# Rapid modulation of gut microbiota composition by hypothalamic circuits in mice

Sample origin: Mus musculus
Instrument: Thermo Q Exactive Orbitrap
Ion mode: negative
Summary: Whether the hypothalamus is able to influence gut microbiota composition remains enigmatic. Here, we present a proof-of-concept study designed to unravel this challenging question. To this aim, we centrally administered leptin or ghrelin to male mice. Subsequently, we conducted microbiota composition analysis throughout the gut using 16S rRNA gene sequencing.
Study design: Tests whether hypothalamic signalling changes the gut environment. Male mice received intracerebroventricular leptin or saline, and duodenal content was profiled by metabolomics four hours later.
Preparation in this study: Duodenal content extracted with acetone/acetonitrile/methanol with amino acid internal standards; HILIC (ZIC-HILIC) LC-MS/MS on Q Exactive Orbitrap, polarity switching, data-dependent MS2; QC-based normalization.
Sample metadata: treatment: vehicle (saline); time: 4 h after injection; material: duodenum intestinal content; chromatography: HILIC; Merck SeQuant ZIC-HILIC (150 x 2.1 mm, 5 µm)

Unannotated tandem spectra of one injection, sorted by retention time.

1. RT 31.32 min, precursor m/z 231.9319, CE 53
mz_array: [54.0269, 61.9883, 91.9926, 99.9271]
intensity_array: [60, 999, 115, 188]

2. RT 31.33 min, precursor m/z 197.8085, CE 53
mz_array: [61.9885, 68.8869, 142.1142, 158.0128, 160.8437, 162.8407]
intensity_array: [999, 275, 370, 299, 509, 678]

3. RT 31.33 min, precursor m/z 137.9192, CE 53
mz_array: [60.9494, 61.9884, 90.9137, 91.9914]
intensity_array: [172, 999, 127, 158]

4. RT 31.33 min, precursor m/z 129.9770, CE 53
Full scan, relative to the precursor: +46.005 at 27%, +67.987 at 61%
mz_array: [61.9883, 64.8958, 106.0393, 109.1148]
intensity_array: [999, 94, 104, 96]

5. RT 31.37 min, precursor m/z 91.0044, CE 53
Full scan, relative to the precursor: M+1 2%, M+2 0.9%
mz_array: [54.2642, 57.1849, 57.4975, 61.0458, 67.4666, 68.3478, 74.6424]
intensity_array: [739, 865, 873, 809, 777, 999, 851]

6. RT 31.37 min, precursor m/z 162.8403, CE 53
mz_array: [61.9883, 91.9923, 107.0194, 162.8402]
intensity_array: [999, 25, 27, 295]

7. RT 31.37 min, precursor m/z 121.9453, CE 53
mz_array: [61.7340, 61.9883, 67.5068, 68.6403, 91.6344, 103.2053, 118.9684]
intensity_array: [28, 999, 21, 25, 25, 26, 26]

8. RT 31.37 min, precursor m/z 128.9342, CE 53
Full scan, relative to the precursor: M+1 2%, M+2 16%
mz_array: [51.6601, 66.2133, 71.4993, 84.9437, 94.1144]
intensity_array: [81, 93, 128, 999, 105]

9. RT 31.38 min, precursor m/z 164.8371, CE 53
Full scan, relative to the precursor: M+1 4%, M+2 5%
mz_array: [50.3906, 58.2455, 61.9885, 83.6437, 91.9930, 164.8373]
intensity_array: [169, 188, 397, 218, 283, 999]

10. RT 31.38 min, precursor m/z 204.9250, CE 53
mz_array: [58.0402, 61.9883, 91.9896]
intensity_array: [73, 999, 160]

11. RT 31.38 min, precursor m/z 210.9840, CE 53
mz_array: [68.9959, 85.8854, 91.9879, 91.9933, 100.0235, 127.9063, 134.9377]
intensity_array: [948, 539, 607, 999, 539, 516, 562]

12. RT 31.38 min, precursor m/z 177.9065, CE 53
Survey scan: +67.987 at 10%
mz_array: [61.9884, 91.9889, 91.9935, 95.9865, 140.8484]
intensity_array: [999, 249, 251, 165, 189]

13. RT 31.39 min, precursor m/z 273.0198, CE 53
mz_array: [54.8985, 61.9884, 68.9959, 91.9905, 112.9867]
intensity_array: [288, 303, 999, 808, 431]

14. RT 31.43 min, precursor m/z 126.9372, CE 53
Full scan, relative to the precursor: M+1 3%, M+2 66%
mz_array: [54.3695, 55.3789, 57.1485, 73.6306, 82.9466, 91.9917, 92.6314]
intensity_array: [58, 61, 63, 65, 999, 136, 78]

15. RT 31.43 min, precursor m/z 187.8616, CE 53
mz_array: [61.9884, 91.9921, 116.0696, 141.8695, 159.8800]
intensity_array: [999, 88, 71, 618, 387]

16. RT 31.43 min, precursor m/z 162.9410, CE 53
mz_array: [61.9883, 91.9616, 91.9931, 105.9387, 118.9938]
intensity_array: [999, 28, 31, 23, 42]

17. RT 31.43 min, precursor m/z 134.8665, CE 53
mz_array: [65.0145, 71.0629, 75.9050, 91.9915, 92.0263, 99.9272, 134.8669]
intensity_array: [124, 84, 83, 182, 345, 187, 999]

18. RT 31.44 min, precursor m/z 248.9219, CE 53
mz_array: [65.1531, 66.0352, 75.7438, 99.9271, 108.2302, 136.2746]
intensity_array: [179, 197, 192, 999, 201, 230]

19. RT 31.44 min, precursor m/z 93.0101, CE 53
mz_array: [65.0145, 65.9986, 93.0101]
intensity_array: [543, 502, 999]

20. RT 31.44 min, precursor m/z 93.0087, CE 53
mz_array: [64.0068, 65.0146, 65.9986, 88.0298, 93.0102]
intensity_array: [135, 602, 310, 148, 999]

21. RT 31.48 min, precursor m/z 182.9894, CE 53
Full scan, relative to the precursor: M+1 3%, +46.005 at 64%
mz_array: [68.9958, 112.9871]
intensity_array: [999, 278]

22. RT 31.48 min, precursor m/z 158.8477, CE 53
mz_array: [52.1914, 56.6753, 58.3928, 59.3725, 62.8487, 79.3781, 88.8509, 109.3401, 128.8125, 129.5754]
intensity_array: [859, 839, 899, 852, 883, 999, 857, 979, 862, 981]

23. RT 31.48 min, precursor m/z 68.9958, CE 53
mz_array: [56.3541, 63.7365]
intensity_array: [999, 972]

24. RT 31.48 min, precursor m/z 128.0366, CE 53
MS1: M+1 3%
mz_array: [52.1608, 63.0592, 70.1475, 78.3612, 85.7781, 93.6671, 128.0369]
intensity_array: [210, 244, 273, 239, 232, 248, 999]

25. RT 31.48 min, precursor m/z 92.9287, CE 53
mz_array: [64.0070, 65.0148, 65.9988, 92.9292]
intensity_array: [203, 660, 299, 999]

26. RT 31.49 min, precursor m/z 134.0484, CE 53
mz_array: [89.9229, 90.0107, 107.8478, 134.0491]
intensity_array: [277, 339, 337, 999]

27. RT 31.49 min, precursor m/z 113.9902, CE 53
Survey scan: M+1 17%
mz_array: [61.0752, 63.0489, 68.9959, 69.9992, 91.9935]
intensity_array: [443, 421, 999, 681, 619]

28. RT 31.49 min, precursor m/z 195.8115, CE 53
mz_array: [59.7940, 61.9885, 74.4152, 160.8443, 170.1776]
intensity_array: [201, 331, 187, 999, 217]

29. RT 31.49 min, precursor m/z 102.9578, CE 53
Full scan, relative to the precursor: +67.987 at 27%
mz_array: [59.0140, 61.9883, 72.9230, 77.0807, 91.9926]
intensity_array: [279, 999, 271, 330, 343]

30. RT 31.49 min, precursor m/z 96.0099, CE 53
mz_array: [50.0034, 67.5419, 68.0141, 71.4175, 96.0099]
intensity_array: [687, 122, 999, 160, 223]

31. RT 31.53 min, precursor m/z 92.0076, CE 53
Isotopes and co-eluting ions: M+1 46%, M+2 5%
mz_array: [59.3455, 65.2613, 66.0833, 73.4186]
intensity_array: [770, 677, 733, 999]

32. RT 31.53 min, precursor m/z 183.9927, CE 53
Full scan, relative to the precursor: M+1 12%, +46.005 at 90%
mz_array: [68.9959, 69.9993, 95.8689, 112.9875, 113.9904, 144.1083]
intensity_array: [999, 454, 28, 101, 241, 25]

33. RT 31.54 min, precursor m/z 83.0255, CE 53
mz_array: [50.3086, 60.3153, 64.6992, 69.1476, 70.4313, 83.0256]
intensity_array: [99, 97, 100, 92, 90, 999]

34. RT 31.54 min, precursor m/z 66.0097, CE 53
mz_array: [53.1006, 66.0098]
intensity_array: [12, 999]

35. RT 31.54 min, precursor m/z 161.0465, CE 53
mz_array: [52.7072, 59.5539, 69.0616, 84.9022, 94.6393, 103.2290, 105.2973, 109.3269]
intensity_array: [742, 908, 881, 780, 999, 830, 845, 861]

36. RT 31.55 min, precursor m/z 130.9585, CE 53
mz_array: [82.6797, 86.9407, 101.1557]
intensity_array: [817, 999, 755]

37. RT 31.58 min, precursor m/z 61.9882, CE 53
mz_array: [61.9884]
intensity_array: [999]

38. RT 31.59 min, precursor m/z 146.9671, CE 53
mz_array: [61.9883]
intensity_array: [999]

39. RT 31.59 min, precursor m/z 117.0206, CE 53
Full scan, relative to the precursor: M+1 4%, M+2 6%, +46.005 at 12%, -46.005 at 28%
mz_array: [73.0297, 82.9735, 91.9903, 99.9272, 117.0207]
intensity_array: [999, 83, 144, 472, 331]

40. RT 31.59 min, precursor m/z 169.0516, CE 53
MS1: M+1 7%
mz_array: [65.0483, 83.0144, 84.8854, 85.0298, 89.9543, 91.9928, 125.0764]
intensity_array: [503, 999, 549, 597, 609, 866, 595]

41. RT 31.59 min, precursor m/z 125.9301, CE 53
mz_array: [89.8700, 91.9935, 125.9302]
intensity_array: [520, 599, 999]

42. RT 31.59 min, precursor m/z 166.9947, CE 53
mz_array: [50.8599, 52.7192, 54.5937, 58.5792, 64.3145, 68.9958, 75.5308, 77.5764, 91.9901, 129.4114]
intensity_array: [135, 144, 151, 125, 171, 999, 168, 135, 249, 203]

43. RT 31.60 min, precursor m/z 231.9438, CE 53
mz_array: [61.9883, 65.0591, 66.9373, 91.9915, 99.9268]
intensity_array: [999, 56, 46, 70, 156]

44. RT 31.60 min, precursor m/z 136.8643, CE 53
mz_array: [51.9194, 61.9633, 79.9582, 88.9689, 91.9904, 93.0351, 136.8643]
intensity_array: [236, 195, 212, 219, 286, 371, 999]

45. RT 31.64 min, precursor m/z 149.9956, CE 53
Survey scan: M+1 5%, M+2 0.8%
mz_array: [50.9622, 91.9919, 106.0058, 127.1516, 149.9958]
intensity_array: [109, 231, 430, 184, 999]

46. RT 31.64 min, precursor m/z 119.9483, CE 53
mz_array: [61.9884]
intensity_array: [999]

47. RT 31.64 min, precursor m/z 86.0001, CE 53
mz_array: [55.0416, 55.2059, 59.1576, 63.1252, 66.2980, 86.0002]
intensity_array: [41, 37, 41, 40, 47, 999]

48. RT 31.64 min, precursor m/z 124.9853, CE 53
mz_array: [61.3677, 61.9883, 67.4385, 89.1960, 91.6782, 96.9611]
intensity_array: [33, 999, 33, 33, 40, 188]

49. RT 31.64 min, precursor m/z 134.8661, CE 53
mz_array: [65.0147, 66.0097, 92.0263, 101.0581, 134.8668]
intensity_array: [130, 84, 166, 69, 999]

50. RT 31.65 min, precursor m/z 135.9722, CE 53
mz_array: [50.9515, 61.9883, 91.9916, 135.9723]
intensity_array: [34, 999, 98, 114]

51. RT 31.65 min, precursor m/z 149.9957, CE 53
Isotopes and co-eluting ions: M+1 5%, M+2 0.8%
mz_array: [75.6134, 91.9894, 98.1156, 128.9941]
intensity_array: [371, 999, 506, 597]

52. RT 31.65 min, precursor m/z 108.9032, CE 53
mz_array: [55.9169, 63.3249, 91.9894, 103.4250]
intensity_array: [665, 655, 999, 900]

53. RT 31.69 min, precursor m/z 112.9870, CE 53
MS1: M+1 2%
mz_array: [68.9959, 112.9870]
intensity_array: [999, 43]

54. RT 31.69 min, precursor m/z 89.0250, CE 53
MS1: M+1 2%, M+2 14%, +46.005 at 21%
mz_array: [50.3966, 50.5725, 50.9932, 59.0588, 67.8405, 89.0252]
intensity_array: [58, 65, 56, 62, 71, 999]

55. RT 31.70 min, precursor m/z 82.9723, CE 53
mz_array: [73.9980, 77.0582]
intensity_array: [923, 999]

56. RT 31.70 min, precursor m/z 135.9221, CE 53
mz_array: [61.9884, 74.0308, 91.9911, 97.1349]
intensity_array: [999, 65, 137, 60]

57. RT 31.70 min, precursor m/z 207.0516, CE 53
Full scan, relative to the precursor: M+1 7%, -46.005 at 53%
mz_array: [61.9884, 86.9184, 91.9883, 91.9932, 128.1070, 131.9938, 180.8130]
intensity_array: [999, 196, 208, 420, 185, 231, 185]

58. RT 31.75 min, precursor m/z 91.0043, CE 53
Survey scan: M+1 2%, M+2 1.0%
mz_array: [57.7831, 61.2604, 67.1424]
intensity_array: [936, 976, 999]

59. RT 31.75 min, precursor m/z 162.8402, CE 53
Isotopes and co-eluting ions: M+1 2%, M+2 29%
mz_array: [54.9321, 61.9883, 83.8851, 162.8404]
intensity_array: [22, 999, 22, 277]

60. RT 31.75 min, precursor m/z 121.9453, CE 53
mz_array: [55.7834, 57.3470, 60.3009, 61.9883, 65.6234, 77.3300, 91.9935]
intensity_array: [25, 24, 22, 999, 23, 24, 38]

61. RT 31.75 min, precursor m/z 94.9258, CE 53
mz_array: [53.4456, 54.1334, 62.7573, 63.1891, 85.6909, 91.9911, 94.9260]
intensity_array: [280, 290, 319, 322, 339, 679, 999]

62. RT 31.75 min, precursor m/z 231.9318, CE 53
mz_array: [61.9883, 91.9912, 99.9272, 146.9672, 160.1366, 185.8133, 204.1980]
intensity_array: [999, 109, 97, 81, 68, 86, 68]

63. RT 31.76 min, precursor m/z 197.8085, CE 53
mz_array: [61.9884, 68.9959, 88.0627, 91.9907, 160.8435, 162.8407, 197.8089]
intensity_array: [999, 417, 237, 579, 449, 758, 544]

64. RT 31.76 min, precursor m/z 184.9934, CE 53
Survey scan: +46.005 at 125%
mz_array: [60.0164, 65.9661, 68.9957, 91.9891, 91.9942, 114.9909]
intensity_array: [158, 125, 999, 315, 232, 205]

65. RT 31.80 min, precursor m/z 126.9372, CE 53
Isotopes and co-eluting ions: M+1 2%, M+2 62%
mz_array: [53.5030, 65.4684, 77.2022, 82.9465, 91.9919, 94.3060, 96.8191, 101.8237]
intensity_array: [69, 89, 69, 999, 100, 66, 70, 67]

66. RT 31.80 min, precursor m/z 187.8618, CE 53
mz_array: [50.5392, 61.1381, 61.9883, 62.6944, 84.6170, 105.1550, 110.4369, 110.5238, 126.4795, 141.8695, 159.8800]
intensity_array: [56, 64, 999, 50, 63, 61, 56, 60, 65, 773, 378]

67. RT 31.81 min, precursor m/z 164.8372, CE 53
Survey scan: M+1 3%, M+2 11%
mz_array: [51.6863, 54.1628, 61.9884, 73.7934, 86.7284, 91.9912, 94.5264, 126.6200, 134.6469, 164.8376]
intensity_array: [232, 236, 679, 250, 248, 681, 257, 291, 291, 999]

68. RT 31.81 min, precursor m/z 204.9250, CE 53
mz_array: [52.0944, 53.5773, 58.6678, 61.9883, 64.5674, 91.9927, 99.3170]
intensity_array: [65, 61, 71, 999, 70, 178, 68]

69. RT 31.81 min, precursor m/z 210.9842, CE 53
mz_array: [56.2164, 62.2225, 67.9720, 68.9959, 100.7839, 128.9209]
intensity_array: [476, 516, 505, 999, 524, 574]

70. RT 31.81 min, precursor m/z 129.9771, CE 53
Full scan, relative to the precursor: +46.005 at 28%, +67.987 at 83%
mz_array: [50.3332, 56.0277, 58.3409, 61.9883, 67.3011, 87.4735, 91.9917, 107.7274]
intensity_array: [108, 110, 99, 999, 135, 115, 214, 127]

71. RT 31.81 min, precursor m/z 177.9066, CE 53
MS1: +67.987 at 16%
mz_array: [56.7496, 60.6254, 61.9883, 67.3682, 78.6683, 91.9922, 98.7787, 123.6514]
intensity_array: [143, 151, 999, 142, 146, 235, 159, 145]

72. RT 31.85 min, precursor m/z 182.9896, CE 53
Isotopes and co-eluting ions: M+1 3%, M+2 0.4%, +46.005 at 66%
mz_array: [68.9958, 112.9870]
intensity_array: [999, 269]

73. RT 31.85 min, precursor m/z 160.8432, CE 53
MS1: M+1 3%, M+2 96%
mz_array: [67.0793, 94.9011, 94.9532, 160.8434]
intensity_array: [72, 77, 83, 999]

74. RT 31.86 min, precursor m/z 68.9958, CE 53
mz_array: [50.2147, 51.6697, 54.6446, 55.2725, 55.4622, 63.7834]
intensity_array: [888, 837, 999, 875, 940, 991]
